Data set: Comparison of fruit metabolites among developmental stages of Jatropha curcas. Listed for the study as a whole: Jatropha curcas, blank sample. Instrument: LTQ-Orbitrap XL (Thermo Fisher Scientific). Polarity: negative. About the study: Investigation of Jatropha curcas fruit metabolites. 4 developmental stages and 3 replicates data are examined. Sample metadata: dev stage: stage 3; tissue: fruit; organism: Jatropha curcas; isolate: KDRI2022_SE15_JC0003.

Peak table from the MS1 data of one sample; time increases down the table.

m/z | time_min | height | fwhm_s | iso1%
493.118 | 13.45 | 4.2e5 | 11 | 15
842.227 | 13.45 | 6.8e4 | 7 | -
205.071 | 13.48 | 1.1e5 | 9 | -
384.078 | 13.51 | 2.4e5 | 76 | 20
572.064 | 13.51 | 1.2e5 | 71 | -
140.986 | 13.51 | 6.9e4 | 54 | -
457.155 | 13.54 | 1.7e5 | 9 | -
195.051 | 13.54 | 1.2e5 | 56 | -
699.205 | 13.54 | 1.0e5 | 21 | -
877.330 | 13.54 | 9.9e4 | 54 | 30
383.011 | 13.54 | 7.0e4 | 56 | -
225.057 | 13.57 | 2.0e5 | 9 | -
331.103 | 13.57 | 1.1e5 | 7 | -
225.055 | 13.57 | 1.0e5 | 19 | -
865.295 | 13.57 | 1.0e5 | 80 | 43
963.499 | 13.57 | 1.0e5 | 42 | -
265.970 | 13.57 | 7.7e4 | 37 | -
1146.687 | 13.60 | 4.1e5 | 83 | 41
1448.786 | 13.60 | 2.0e5 | 28 | -
1049.287 | 13.60 | 1.5e5 | 83 | -
204.033 | 13.60 | 8.3e4 | 9 | -
659.393 | 13.63 | 5.7e5 | 83 | -
350.097 | 13.63 | 2.4e5 | 81 | -
164.950 | 13.63 | 1.7e5 | 86 | -
571.070 | 13.63 | 1.7e5 | 80 | -
1051.284 | 13.63 | 1.3e5 | 39 | -
1321.646 | 13.63 | 1.2e5 | 76 | -
199.083 | 13.63 | 7.8e4 | 14 | -
215.032 | 13.65 | 4.8e5 | 56 | -
221.962 | 13.65 | 2.9e5 | 83 | -
368.098 | 13.65 | 1.6e5 | 14 | -
441.931 | 13.65 | 1.0e5 | 57 | -
411.097 | 13.65 | 7.2e4 | 49 | -
537.145 | 13.68 | 1.5e5 | 9 | -
510.154 | 13.68 | 1.4e5 | 40 | -
833.356 | 13.68 | 1.3e5 | 75 | -
268.961 | 13.68 | 7.4e4 | 37 | -
403.018 | 13.68 | 6.8e4 | 47 | -
876.327 | 13.71 | 3.4e5 | 85 | -
330.082 | 13.74 | 4.3e5 | 7 | 13
